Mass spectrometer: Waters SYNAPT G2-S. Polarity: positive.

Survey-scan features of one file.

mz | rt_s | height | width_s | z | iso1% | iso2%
637.462 | 9 | 2.1e2 | 4 | - | - | -
338.121 | 13 | 4.6e2 | 11 | - | - | -
91.054 | 13 | 2.8e2 | 6 | - | - | -
428.729 | 13 | 2.2e2 | 5 | - | - | -
190.108 | 13 | 1.9e2 | 8 | - | - | -
292.073 | 14 | 2.8e2 | 9 | - | - | -
310.236 | 14 | 2.4e2 | 6 | - | - | -
176.015 | 14 | 2.3e2 | 7 | - | - | -
516.787 | 14 | 2.1e2 | 10 | - | - | -
196.002 | 14 | 2.0e2 | 12 | - | - | -
232.169 | 14 | 1.7e2 | 5 | - | - | -
233.082 | 15 | 6.4e2 | 6 | - | - | -
172.152 | 15 | 2.5e2 | 4 | - | - | -
245.136 | 15 | 2.2e2 | 6 | - | - | -
384.203 | 16 | 4.9e2 | 12 | - | - | -
128.082 | 16 | 3.4e2 | 9 | - | - | -
152.118 | 16 | 3.4e2 | 6 | - | - | -
105.954 | 16 | 2.7e2 | 9 | - | - | -
290.867 | 17 | 3.3e2 | 8 | - | - | -
494.771 | 17 | 2.1e2 | 11 | - | - | -
518.275 | 18 | 3.6e2 | 11 | - | - | -
149.082 | 18 | 3.4e2 | 12 | - | - | -
181.109 | 18 | 3.4e2 | 8 | - | - | -
482.259 | 18 | 3.2e2 | 6 | - | - | -
556.370 | 19 | 2.9e2 | 10 | - | - | -
341.731 | 22 | 2.5e3 | 8 | - | - | -
363.779 | 22 | 1.2e3 | 8 | - | - | -
163.991 | 22 | 1.1e3 | 8 | - | - | -
399.166 | 22 | 6.3e2 | 8 | - | - | -
379.069 | 23 | 2.2e5 | 10 | 1 | 17 | 8
113.964 | 23 | 3.4e4 | 7 | 1 | 4 | 5
703.201 | 23 | 3.0e4 | 7 | 1 | 40 | 10
131.930 | 23 | 1.4e4 | 8 | 1 | 5 | 36
131.974 | 23 | 1.3e4 | 7 | - | - | -
441.038 | 23 | 1.1e4 | 6 | 1 | 25 | -
495.080 | 23 | 7.2e3 | 10 | 1 | 29 | 16
283.108 | 23 | 6.4e3 | 8 | 1 | 17 | -
149.940 | 23 | 6.4e3 | 9 | - | - | -
72.937 | 23 | 6.0e3 | 8 | - | - | -
381.106 | 23 | 5.0e3 | 8 | 1 | 26 | 90
246.862 | 23 | 4.5e3 | 6 | - | - | -
128.951 | 23 | 4.0e3 | 8 | - | - | -
509.026 | 23 | 4.0e3 | 6 | - | - | -
339.097 | 23 | 3.9e3 | 8 | 1 | 32 | -
167.994 | 23 | 3.6e3 | 7 | - | - | -
292.202 | 23 | 3.5e3 | 7 | - | - | -
139.988 | 23 | 3.2e3 | 7 | - | - | -
311.167 | 23 | 3.1e3 | 5 | - | - | -
141.959 | 23 | 2.9e3 | 7 | - | - | -
449.170 | 23 | 2.9e3 | 7 | 1 | 32 | -
116.972 | 23 | 2.8e3 | 8 | - | - | -
149.060 | 23 | 2.8e3 | 8 | - | - | -
783.145 | 23 | 2.6e3 | 4 | - | - | -
341.820 | 23 | 2.4e3 | 9 | - | - | -
255.076 | 23 | 2.3e3 | 8 | - | - | -
393.048 | 23 | 2.3e3 | 9 | - | - | -
97.969 | 23 | 2.3e3 | 7 | - | - | -
151.938 | 23 | 2.3e3 | 9 | - | - | -
347.122 | 23 | 2.1e3 | 8 | - | - | -
136.039 | 23 | 2.1e3 | 7 | - | - | -
154.990 | 23 | 2.1e3 | 7 | - | - | -
90.903 | 23 | 1.9e3 | 8 | - | - | -
111.968 | 23 | 1.9e3 | 9 | - | - | -
355.093 | 23 | 1.8e3 | 8 | - | - | -
341.790 | 23 | 1.7e3 | 5 | - | - | -
193.930 | 23 | 1.6e3 | 9 | - | - | -
230.890 | 23 | 1.5e3 | 7 | - | - | -
561.200 | 23 | 1.5e3 | 9 | - | - | -
463.171 | 23 | 1.5e3 | 9 | - | - | -
141.983 | 23 | 1.4e3 | 10 | - | - | -
90.948 | 23 | 1.4e3 | 8 | - | - | -
317.053 | 23 | 1.4e3 | 9 | - | - | -
361.079 | 23 | 1.3e3 | 8 | - | - | -
341.649 | 23 | 1.3e3 | 6 | - | - | -
455.161 | 23 | 1.3e3 | 9 | - | - | -
221.117 | 23 | 1.3e3 | 8 | - | - | -
122.964 | 23 | 1.3e3 | 8 | - | - | -
498.997 | 23 | 1.3e3 | 4 | - | - | -
353.111 | 23 | 1.2e3 | 6 | - | - | -
209.117 | 23 | 1.2e3 | 7 | - | - | -
159.969 | 23 | 1.2e3 | 8 | - | - | -
363.487 | 23 | 1.2e3 | 7 | 3 | 88 | -
460.994 | 23 | 1.1e3 | 9 | - | - | -
139.924 | 23 | 1.1e3 | 9 | - | - | -
454.171 | 23 | 1.1e3 | 14 | - | - | -
206.917 | 23 | 1.0e3 | 4 | - | - | -
146.961 | 23 | 1.0e3 | 10 | - | - | -
435.059 | 23 | 1.0e3 | 9 | - | - | -
134.060 | 23 | 1.0e3 | 6 | - | - | -
316.322 | 23 | 9.6e2 | 5 | - | - | -
477.186 | 23 | 9.1e2 | 6 | - | - | -
141.921 | 23 | 8.8e2 | 13 | - | - | -
489.210 | 23 | 8.3e2 | 9 | - | - | -
273.124 | 23 | 7.8e2 | 12 | - | - | -
363.841 | 23 | 7.6e2 | 8 | - | - | -
100.957 | 23 | 7.5e2 | 5 | - | - | -
363.380 | 23 | 7.0e2 | 7 | - | - | -
400.233 | 23 | 6.3e2 | 5 | - | - | -
513.164 | 23 | 6.2e2 | 4 | - | - | -
341.113 | 24 | 3.3e6 | 7 | 1 | 18 | 2
